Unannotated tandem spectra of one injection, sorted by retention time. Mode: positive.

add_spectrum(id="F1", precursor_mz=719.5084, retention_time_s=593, mz_array=[99.081, 101.094, 115.077, 186.125, 195.804, 233.172, 244.166, 273.167, 318.243, 371.243, 389.248, 390.258, 409.262, 447.293, 505.338, 665.449, 679.462, 687.469, 701.485, 701.816, 715.812, 716.156, 716.491, 716.814, 717.153, 717.984, 719.506], intensity_array=[325, 266, 312, 222, 315, 227, 217, 175, 194, 209, 186, 186, 227, 392, 382, 178, 183, 212, 178, 351, 204, 999, 929, 478, 447, 170, 509])

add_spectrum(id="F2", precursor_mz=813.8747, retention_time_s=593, mz_array=[117.091, 157.120, 175.136, 208.133, 286.864, 302.205, 546.372, 562.369, 583.390, 726.511, 735.837, 736.517, 744.087, 751.172, 754.518, 754.845, 755.182, 755.510, 769.504, 786.174, 810.557, 810.848, 810.903, 811.044, 811.897, 812.231, 813.884], intensity_array=[48, 40, 48, 38, 40, 39, 44, 40, 38, 33, 37, 37, 33, 33, 44, 36, 52, 48, 40, 31, 67, 37, 37, 38, 42, 74, 999])

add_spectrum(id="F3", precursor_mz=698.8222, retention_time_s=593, mz_array=[99.080, 108.085, 115.074, 117.092, 175.134, 215.142, 233.173, 247.169, 247.829, 267.181, 285.856, 305.194, 306.207, 325.215, 380.248, 389.242, 409.267, 437.281, 437.784, 467.307, 496.831, 503.318, 505.337, 525.355, 554.371, 563.374, 583.890, 621.427, 695.502, 696.135, 696.466, 696.704, 696.798, 696.959, 697.137, 697.213], intensity_array=[150, 92, 107, 305, 271, 140, 195, 101, 88, 107, 88, 147, 104, 101, 104, 106, 118, 135, 128, 250, 146, 107, 127, 138, 125, 94, 121, 147, 195, 570, 999, 262, 469, 305, 395, 113])

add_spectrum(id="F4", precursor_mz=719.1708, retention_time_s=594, mz_array=[99.082, 101.095, 108.086, 115.074, 117.091, 175.135, 255.159, 305.869, 325.220, 447.300, 505.334, 547.364, 563.376, 621.417, 679.470, 715.810, 715.900, 716.158, 716.498, 716.819, 717.153, 717.507, 719.174], intensity_array=[269, 369, 289, 698, 646, 416, 273, 412, 269, 321, 373, 286, 242, 424, 246, 258, 238, 999, 785, 880, 357, 626, 805])

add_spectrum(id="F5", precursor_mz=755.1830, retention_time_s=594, mz_array=[99.083, 101.097, 115.073, 117.092, 186.798, 247.831, 254.842, 302.209, 447.281, 453.305, 503.822, 563.381, 637.411, 698.447, 701.477, 701.812, 702.144, 721.494, 724.483, 735.497, 735.822, 736.162, 750.516, 750.834, 751.173, 751.516, 751.863, 752.179, 752.527, 753.505, 753.673, 755.181], intensity_array=[63, 60, 43, 68, 42, 60, 41, 43, 44, 43, 43, 47, 47, 51, 58, 61, 64, 100, 41, 125, 118, 43, 61, 116, 344, 441, 82, 100, 114, 101, 45, 999])

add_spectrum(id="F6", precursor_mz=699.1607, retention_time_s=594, mz_array=[87.044, 117.092, 157.123, 166.129, 233.176, 235.167, 244.175, 247.827, 248.159, 267.173, 273.188, 305.872, 311.178, 331.220, 350.216, 379.250, 380.242, 389.248, 408.259, 409.770, 445.274, 467.308, 495.308, 495.829, 496.325, 496.831, 505.330, 554.374, 563.385, 696.128, 696.471, 696.703, 696.804, 696.995, 697.125, 697.482], intensity_array=[218, 438, 175, 225, 313, 190, 170, 383, 170, 250, 165, 155, 203, 168, 208, 248, 253, 173, 218, 183, 185, 336, 205, 163, 433, 185, 168, 275, 235, 917, 999, 270, 917, 233, 235, 548])

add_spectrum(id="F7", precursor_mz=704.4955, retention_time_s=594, mz_array=[99.080, 108.086, 115.076, 117.094, 137.106, 166.127, 175.132, 179.114, 195.149, 213.111, 215.141, 273.188, 447.303, 503.308, 554.359, 563.387, 621.415, 679.461, 685.958, 686.792, 687.493, 700.804, 701.114, 701.479, 701.812, 702.146, 702.477, 702.813, 704.506], intensity_array=[63, 46, 51, 68, 72, 86, 119, 48, 65, 49, 55, 42, 52, 44, 43, 47, 59, 103, 52, 61, 51, 65, 49, 892, 999, 556, 261, 61, 55])

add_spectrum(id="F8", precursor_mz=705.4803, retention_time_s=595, mz_array=[99.080, 108.086, 117.090, 137.105, 166.126, 175.133, 215.151, 233.177, 244.168, 331.212, 380.249, 389.249, 409.272, 438.290, 445.271, 447.292, 505.339, 561.356, 603.398, 621.424, 679.455, 687.141, 701.479, 701.812, 702.144, 702.484, 702.805, 703.959, 705.478], intensity_array=[106, 59, 92, 54, 61, 104, 64, 94, 59, 73, 56, 84, 52, 82, 63, 65, 82, 82, 61, 83, 61, 74, 80, 489, 686, 293, 96, 60, 999])

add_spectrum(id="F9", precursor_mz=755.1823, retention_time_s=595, mz_array=[99.081, 117.090, 137.107, 157.124, 371.238, 389.253, 505.335, 546.374, 679.465, 687.464, 696.132, 696.481, 701.494, 701.819, 702.487, 706.474, 720.814, 721.492, 730.810, 735.536, 735.833, 736.495, 738.544, 750.856, 751.175, 751.505, 751.845, 752.190, 753.174, 753.517, 755.182], intensity_array=[67, 43, 40, 64, 47, 43, 58, 42, 40, 81, 54, 37, 37, 70, 38, 35, 67, 36, 49, 34, 106, 42, 37, 39, 211, 335, 132, 38, 36, 47, 999])

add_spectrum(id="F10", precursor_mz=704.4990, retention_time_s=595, mz_array=[81.032, 99.082, 108.086, 115.074, 117.087, 137.105, 166.127, 186.124, 215.150, 233.172, 302.202, 331.211, 380.246, 389.253, 438.288, 447.294, 563.403, 564.380, 619.401, 687.135, 701.478, 701.808, 702.146, 702.486, 702.811, 704.501], intensity_array=[85, 73, 60, 54, 102, 56, 113, 95, 65, 68, 55, 62, 57, 102, 59, 101, 55, 54, 62, 126, 645, 999, 580, 162, 65, 73])

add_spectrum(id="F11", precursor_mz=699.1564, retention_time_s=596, mz_array=[81.030, 115.076, 117.092, 175.135, 186.124, 244.164, 247.832, 267.178, 273.189, 302.210, 305.875, 306.208, 325.217, 380.244, 389.244, 408.257, 408.761, 409.264, 438.285, 466.301, 467.301, 495.820, 496.331, 505.336, 524.343, 525.344, 525.853, 554.375, 621.415, 679.463, 696.131, 696.465, 696.712, 696.802, 697.141, 697.488], intensity_array=[165, 155, 494, 190, 149, 190, 495, 349, 151, 166, 163, 291, 123, 178, 137, 120, 121, 262, 266, 138, 193, 161, 240, 170, 121, 135, 120, 207, 178, 144, 526, 999, 228, 560, 344, 252])

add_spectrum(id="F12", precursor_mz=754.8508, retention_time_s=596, mz_array=[81.035, 133.088, 318.201, 437.235, 467.316, 565.351, 632.943, 657.243, 701.482, 701.821, 720.824, 735.492, 735.839, 736.502, 750.173, 750.506, 750.846, 751.174, 751.512, 751.850, 752.170, 752.466, 752.514, 753.032, 753.193, 754.848], intensity_array=[32, 37, 26, 28, 27, 29, 31, 35, 29, 35, 34, 26, 41, 28, 31, 95, 394, 240, 152, 94, 49, 29, 28, 50, 34, 999])

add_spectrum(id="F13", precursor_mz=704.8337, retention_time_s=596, mz_array=[108.087, 115.076, 117.090, 157.118, 175.133, 186.125, 233.171, 244.169, 267.179, 383.264, 389.248, 447.299, 563.368, 603.414, 621.418, 679.465, 686.811, 701.148, 701.477, 701.565, 701.813, 702.144, 702.483, 702.808], intensity_array=[84, 145, 235, 118, 105, 84, 77, 106, 127, 72, 75, 77, 71, 75, 117, 99, 109, 115, 813, 91, 999, 466, 499, 283])

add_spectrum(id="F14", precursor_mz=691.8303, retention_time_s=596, mz_array=[101.094, 108.086, 115.075, 117.092, 157.120, 166.128, 175.131, 215.146, 233.173, 244.168, 255.154, 291.222, 316.713, 423.265, 447.285, 505.345, 561.357, 621.416, 633.426, 652.426, 679.452, 687.133, 687.481, 687.810, 688.139, 688.477, 688.795, 688.943, 688.995, 689.134, 689.211, 689.492, 689.706, 689.983], intensity_array=[196, 158, 122, 178, 88, 198, 128, 240, 164, 104, 116, 110, 82, 108, 200, 166, 136, 130, 82, 126, 136, 116, 170, 350, 999, 677, 132, 140, 194, 168, 192, 114, 116, 130])

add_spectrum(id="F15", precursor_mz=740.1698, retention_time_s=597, mz_array=[87.044, 175.136, 282.189, 331.227, 447.300, 475.305, 505.349, 533.339, 562.368, 649.413, 686.796, 687.123, 687.468, 698.461, 711.363, 720.828, 721.156, 721.492, 735.834, 736.170, 736.502, 736.723, 736.840, 737.171, 737.502, 737.849, 738.510, 740.170], intensity_array=[37, 41, 41, 40, 33, 36, 41, 40, 40, 36, 147, 84, 52, 36, 36, 56, 120, 131, 167, 619, 999, 34, 370, 182, 82, 39, 67, 439])

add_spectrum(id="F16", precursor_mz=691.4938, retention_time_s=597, mz_array=[81.030, 108.086, 115.076, 117.092, 157.122, 166.128, 176.135, 201.125, 215.149, 233.176, 273.190, 445.276, 447.295, 505.328, 506.337, 547.377, 563.361, 621.418, 687.146, 687.471, 687.801, 688.140, 688.476, 688.803, 688.948, 689.014, 689.135, 689.219, 689.489, 689.708, 689.950], intensity_array=[70, 53, 39, 119, 77, 91, 40, 46, 67, 151, 89, 39, 107, 41, 70, 37, 56, 49, 61, 412, 999, 505, 213, 52, 108, 79, 66, 90, 134, 72, 62])

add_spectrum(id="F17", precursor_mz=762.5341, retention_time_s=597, mz_array=[101.096, 117.093, 157.120, 195.146, 257.834, 298.225, 358.887, 374.261, 375.233, 389.270, 424.279, 467.308, 475.299, 482.305, 489.815, 504.322, 525.355, 563.391, 698.465, 705.474, 706.150, 706.483, 706.812, 707.148, 707.487, 721.164, 735.835, 736.504, 737.501, 759.356, 759.508, 759.840, 759.990, 760.180, 760.513, 760.863], intensity_array=[213, 137, 128, 122, 130, 89, 93, 99, 89, 122, 116, 164, 118, 91, 116, 91, 89, 126, 97, 135, 674, 999, 514, 348, 226, 118, 104, 164, 99, 110, 174, 191, 102, 340, 257, 139])

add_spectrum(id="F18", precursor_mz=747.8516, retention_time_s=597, mz_array=[99.081, 115.075, 175.134, 228.151, 293.190, 301.200, 331.177, 388.253, 424.271, 453.293, 459.200, 496.342, 505.322, 593.387, 641.427, 669.452, 677.436, 706.823, 721.150, 721.494, 721.827, 722.179, 744.007, 744.238, 744.492, 744.751, 744.832, 745.167, 745.496, 745.828, 746.061, 746.171], intensity_array=[215, 297, 281, 231, 186, 198, 194, 277, 293, 289, 202, 293, 219, 198, 239, 198, 202, 239, 363, 438, 248, 190, 256, 202, 487, 264, 574, 999, 759, 731, 289, 244])

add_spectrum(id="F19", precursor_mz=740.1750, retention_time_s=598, mz_array=[101.097, 117.090, 157.124, 175.133, 429.285, 503.315, 505.337, 576.382, 686.805, 687.130, 687.478, 710.961, 720.815, 721.158, 721.491, 721.826, 722.161, 735.498, 735.829, 736.169, 736.505, 736.836, 736.963, 737.176, 737.505, 737.843, 738.505, 740.170], intensity_array=[40, 85, 49, 61, 38, 37, 49, 48, 144, 121, 51, 40, 105, 151, 63, 37, 45, 53, 128, 824, 999, 653, 36, 256, 120, 67, 121, 743])

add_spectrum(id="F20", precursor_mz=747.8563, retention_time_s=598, mz_array=[117.091, 157.121, 175.137, 179.110, 267.176, 273.192, 424.768, 445.274, 447.285, 467.320, 489.311, 495.328, 496.337, 505.337, 512.332, 576.372, 583.891, 605.401, 706.143, 708.456, 721.497, 730.501, 733.476, 744.483, 744.693, 744.829, 745.172, 745.502, 745.835, 746.161], intensity_array=[447, 224, 283, 234, 273, 333, 219, 229, 253, 209, 278, 214, 229, 313, 239, 214, 313, 234, 249, 244, 646, 214, 323, 209, 214, 999, 636, 895, 432, 457])

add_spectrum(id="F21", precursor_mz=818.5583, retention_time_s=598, mz_array=[99.044, 175.134, 214.119, 273.173, 302.719, 306.875, 421.952, 522.888, 706.480, 706.817, 720.825, 721.172, 721.477, 736.169, 765.196, 769.535, 795.538, 799.205, 799.543, 814.212, 814.565, 814.888, 815.075, 815.234, 815.564, 815.796, 816.237, 816.566, 816.877, 818.554], intensity_array=[79, 58, 50, 57, 69, 60, 50, 65, 82, 99, 116, 62, 54, 82, 56, 49, 91, 77, 58, 245, 428, 245, 101, 170, 128, 61, 49, 120, 95, 999])

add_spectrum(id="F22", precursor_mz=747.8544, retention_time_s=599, mz_array=[99.082, 115.076, 117.091, 157.124, 244.166, 267.177, 313.197, 321.698, 354.903, 375.239, 379.228, 402.272, 408.268, 409.772, 424.276, 438.287, 453.299, 460.303, 518.339, 525.339, 547.862, 554.372, 626.416, 627.424, 679.463, 721.167, 721.504, 721.823, 737.499, 744.487, 744.622, 744.833, 745.168, 745.504, 745.844, 746.186], intensity_array=[253, 348, 229, 190, 208, 253, 215, 176, 250, 218, 172, 193, 179, 285, 398, 172, 179, 169, 190, 317, 292, 172, 229, 193, 200, 292, 204, 450, 193, 320, 211, 556, 975, 999, 475, 186])

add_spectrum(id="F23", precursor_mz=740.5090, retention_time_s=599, mz_array=[87.044, 99.080, 108.086, 117.090, 166.128, 175.132, 389.251, 686.799, 687.125, 706.492, 720.826, 721.159, 721.498, 721.822, 722.156, 722.482, 732.852, 735.527, 735.853, 736.162, 736.503, 736.837, 737.169, 737.508, 738.510, 738.832, 740.506], intensity_array=[50, 52, 46, 79, 32, 80, 30, 87, 43, 45, 128, 244, 67, 35, 57, 40, 43, 33, 38, 67, 336, 190, 107, 101, 175, 56, 999])

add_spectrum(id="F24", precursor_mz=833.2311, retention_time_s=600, mz_array=[173.076, 174.080, 339.890, 358.101, 467.815, 553.388, 554.373, 561.358, 593.029, 642.466, 696.811, 720.373, 720.820, 721.152, 721.214, 722.480, 769.843, 775.510, 779.520, 784.529, 800.076, 813.568, 829.078, 829.232, 829.562, 830.571, 830.654, 831.577, 833.228], intensity_array=[193, 71, 50, 53, 55, 59, 73, 55, 49, 49, 58, 55, 71, 50, 56, 50, 55, 53, 59, 123, 49, 82, 94, 91, 178, 74, 58, 264, 999])

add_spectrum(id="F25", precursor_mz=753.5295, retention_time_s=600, mz_array=[115.076, 117.090, 166.127, 175.133, 197.113, 233.176, 364.236, 412.952, 447.292, 677.443, 706.151, 706.481, 706.816, 707.151, 737.510, 747.515, 749.502, 749.840, 750.179, 750.507, 750.839, 751.177, 751.506, 751.839, 751.866, 753.525], intensity_array=[157, 143, 144, 183, 76, 88, 82, 72, 86, 94, 135, 97, 110, 81, 102, 73, 162, 408, 999, 998, 606, 473, 275, 74, 73, 218])

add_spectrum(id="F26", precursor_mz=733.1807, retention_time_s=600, mz_array=[313.197, 345.224, 359.219, 395.747, 408.753, 438.290, 467.312, 495.321, 505.332, 525.843, 547.365, 561.353, 573.882, 706.489, 706.818, 707.159, 711.144, 711.477, 729.504, 729.983, 730.143, 730.486, 730.823, 731.165, 731.481], intensity_array=[270, 260, 304, 265, 436, 497, 386, 298, 265, 260, 320, 315, 315, 337, 502, 276, 348, 353, 353, 292, 916, 773, 999, 536, 502])

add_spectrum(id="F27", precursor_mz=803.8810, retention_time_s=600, mz_array=[136.085, 259.167, 417.800, 547.365, 562.380, 619.410, 706.146, 706.490, 706.841, 730.831, 735.504, 740.189, 746.494, 750.163, 750.841, 752.762, 755.507, 769.878, 782.188, 784.202, 784.854, 785.200, 793.520, 799.190, 799.544, 799.877, 800.087, 800.210, 800.553, 800.893, 801.062, 801.558, 802.051, 802.228, 803.878], intensity_array=[61, 100, 62, 57, 125, 61, 79, 117, 64, 72, 72, 64, 74, 89, 64, 74, 92, 75, 62, 75, 74, 87, 64, 72, 371, 891, 174, 515, 200, 75, 97, 120, 61, 113, 999])

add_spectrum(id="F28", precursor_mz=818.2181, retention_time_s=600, mz_array=[233.179, 244.169, 284.186, 380.237, 496.822, 505.341, 554.878, 556.362, 706.158, 706.476, 706.888, 707.482, 720.888, 721.136, 755.407, 769.531, 769.875, 770.181, 810.282, 813.880, 814.218, 814.554, 814.886, 815.255, 815.579, 815.914, 816.564, 818.219], intensity_array=[89, 89, 76, 95, 84, 68, 75, 70, 105, 71, 60, 89, 73, 84, 67, 97, 75, 67, 90, 209, 502, 475, 162, 82, 144, 78, 143, 999])

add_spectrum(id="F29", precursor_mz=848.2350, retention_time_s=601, mz_array=[106.979, 117.092, 177.089, 178.078, 331.206, 359.218, 462.983, 519.341, 547.375, 612.406, 628.926, 659.458, 687.397, 714.472, 721.493, 725.483, 747.514, 769.856, 784.557, 789.213, 799.169, 807.435, 813.230, 843.917, 844.589, 845.235, 845.577, 845.907, 846.581, 848.243], intensity_array=[80, 108, 66, 63, 68, 101, 61, 65, 72, 99, 72, 68, 59, 72, 114, 76, 68, 66, 65, 70, 61, 65, 70, 63, 131, 76, 63, 101, 163, 999])

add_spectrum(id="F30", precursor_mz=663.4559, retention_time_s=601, mz_array=[81.031, 172.119, 195.803, 273.178, 282.195, 306.204, 317.187, 327.080, 381.248, 383.141, 439.214, 489.301, 494.117, 495.266, 496.270, 496.350, 497.249, 551.336, 552.332, 553.357, 583.201, 607.384, 608.388, 619.661, 628.346, 643.519, 648.515, 660.456, 660.962, 661.452, 663.448], intensity_array=[91, 51, 53, 88, 59, 52, 51, 202, 59, 213, 171, 52, 52, 372, 102, 70, 60, 223, 95, 56, 58, 182, 139, 51, 69, 62, 53, 81, 53, 112, 999])

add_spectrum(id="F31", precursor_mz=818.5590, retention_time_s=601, mz_array=[101.096, 117.090, 467.306, 476.863, 496.332, 503.311, 721.158, 721.520, 737.499, 754.828, 763.499, 769.853, 809.507, 813.871, 814.224, 814.558, 814.887, 815.067, 815.228, 815.345, 815.562, 815.641, 816.052, 816.561, 818.555], intensity_array=[42, 44, 44, 35, 79, 41, 56, 38, 43, 36, 37, 85, 35, 62, 165, 212, 78, 40, 71, 38, 75, 56, 56, 79, 999])

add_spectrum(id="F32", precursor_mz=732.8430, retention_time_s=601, mz_array=[186.130, 233.178, 301.198, 313.195, 324.227, 339.890, 375.234, 380.247, 429.279, 445.280, 505.336, 511.835, 547.866, 549.376, 576.370, 583.395, 655.884, 670.478, 689.706, 706.143, 706.496, 706.821, 707.138, 711.472, 729.200, 729.506, 729.997, 730.154, 730.490, 730.826, 731.162], intensity_array=[185, 104, 192, 168, 111, 114, 104, 121, 163, 104, 102, 109, 133, 159, 109, 114, 116, 99, 133, 282, 350, 365, 170, 109, 161, 135, 114, 869, 999, 440, 589])

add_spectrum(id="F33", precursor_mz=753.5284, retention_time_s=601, mz_array=[117.091, 175.133, 233.172, 273.186, 389.250, 447.287, 525.360, 612.408, 679.459, 685.446, 706.478, 735.488, 737.507, 749.511, 749.843, 750.094, 750.175, 750.510, 750.843, 751.178, 751.209, 751.519, 753.530], intensity_array=[139, 190, 99, 103, 91, 93, 89, 121, 94, 118, 94, 124, 111, 252, 184, 104, 999, 583, 505, 98, 108, 86, 161])

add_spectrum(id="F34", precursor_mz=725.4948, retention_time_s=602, mz_array=[117.091, 175.136, 244.164, 251.046, 327.081, 380.238, 383.138, 439.203, 440.205, 495.268, 551.326, 552.334, 607.397, 608.396, 663.449, 664.452, 665.460, 685.344, 685.438, 686.438, 687.441, 688.450, 706.148, 706.477, 720.828, 720.992, 721.164, 721.494, 721.825, 721.973, 722.162, 722.497, 722.722, 722.833, 723.175, 725.493], intensity_array=[32, 15, 16, 16, 23, 15, 23, 30, 16, 67, 56, 23, 50, 30, 96, 26, 16, 16, 999, 400, 120, 15, 42, 45, 17, 24, 39, 252, 500, 24, 207, 66, 27, 21, 20, 159])

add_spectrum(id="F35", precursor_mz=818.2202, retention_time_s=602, mz_array=[117.091, 344.895, 489.321, 495.830, 677.452, 706.490, 706.818, 707.460, 708.148, 725.476, 740.512, 764.180, 765.169, 767.512, 769.517, 769.856, 770.194, 784.198, 798.889, 813.886, 814.217, 814.548, 814.879, 815.044, 815.214, 815.573, 815.812, 816.232, 816.563, 818.226], intensity_array=[102, 46, 51, 68, 61, 101, 82, 52, 51, 57, 46, 66, 48, 60, 62, 79, 63, 48, 70, 129, 386, 219, 46, 53, 118, 135, 75, 95, 135, 999])

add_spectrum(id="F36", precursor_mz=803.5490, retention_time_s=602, mz_array=[99.079, 175.131, 215.161, 291.860, 341.228, 518.846, 563.362, 621.410, 672.333, 685.445, 706.470, 740.854, 745.513, 749.530, 754.563, 755.529, 784.193, 784.562, 784.867, 799.208, 799.544, 799.874, 800.057, 800.215, 800.553, 800.895, 801.559, 801.890, 801.914, 803.544], intensity_array=[91, 55, 57, 66, 52, 65, 54, 81, 49, 55, 49, 50, 107, 59, 54, 49, 61, 92, 94, 505, 870, 718, 180, 210, 185, 81, 58, 79, 102, 999])

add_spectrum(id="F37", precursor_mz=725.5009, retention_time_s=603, mz_array=[117.088, 253.848, 273.202, 327.082, 383.138, 439.202, 440.210, 495.266, 496.276, 551.323, 552.323, 607.397, 608.392, 663.451, 664.460, 665.454, 685.436, 686.438, 687.448, 705.815, 706.150, 706.486, 706.815, 721.162, 721.500, 721.830, 722.163, 722.496, 723.495, 723.840, 725.493], intensity_array=[50, 19, 14, 31, 28, 32, 33, 35, 27, 30, 22, 53, 23, 136, 52, 21, 999, 437, 74, 16, 73, 65, 45, 19, 144, 322, 184, 76, 22, 14, 185])

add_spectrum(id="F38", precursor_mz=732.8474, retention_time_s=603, mz_array=[99.079, 117.090, 175.128, 233.171, 235.163, 331.201, 340.226, 351.219, 389.249, 431.277, 447.289, 467.315, 488.307, 489.828, 491.313, 495.320, 518.345, 583.878, 621.411, 622.445, 662.420, 663.936, 688.438, 691.897, 706.478, 706.818, 707.155, 729.469, 729.786, 730.156, 730.491, 730.823, 731.153], intensity_array=[200, 220, 159, 294, 148, 176, 225, 154, 233, 203, 291, 247, 143, 269, 123, 184, 258, 151, 173, 154, 143, 145, 362, 173, 596, 357, 450, 233, 140, 903, 999, 840, 280])

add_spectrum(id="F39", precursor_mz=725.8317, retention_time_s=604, mz_array=[99.081, 327.077, 383.139, 439.205, 495.266, 551.329, 552.326, 607.390, 608.390, 663.455, 664.465, 665.454, 685.436, 686.440, 687.435, 703.438, 706.150, 706.488, 706.816, 707.164, 719.180, 721.482, 721.825, 722.160, 722.236, 722.495, 723.167, 723.503, 723.831, 724.017, 725.832], intensity_array=[29, 27, 24, 53, 45, 71, 30, 58, 19, 74, 39, 37, 999, 514, 79, 27, 66, 65, 56, 20, 18, 32, 76, 119, 28, 74, 39, 46, 20, 29, 185])

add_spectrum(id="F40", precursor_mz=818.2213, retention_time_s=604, mz_array=[117.094, 233.168, 244.164, 259.157, 481.335, 546.371, 613.420, 619.412, 652.673, 706.146, 721.489, 740.492, 759.502, 765.180, 778.847, 799.209, 811.540, 813.876, 814.229, 814.561, 814.888, 815.230, 815.541, 816.563, 818.221], intensity_array=[46, 40, 46, 41, 45, 47, 57, 40, 52, 117, 56, 57, 42, 47, 56, 44, 47, 95, 116, 63, 96, 52, 41, 82, 999])
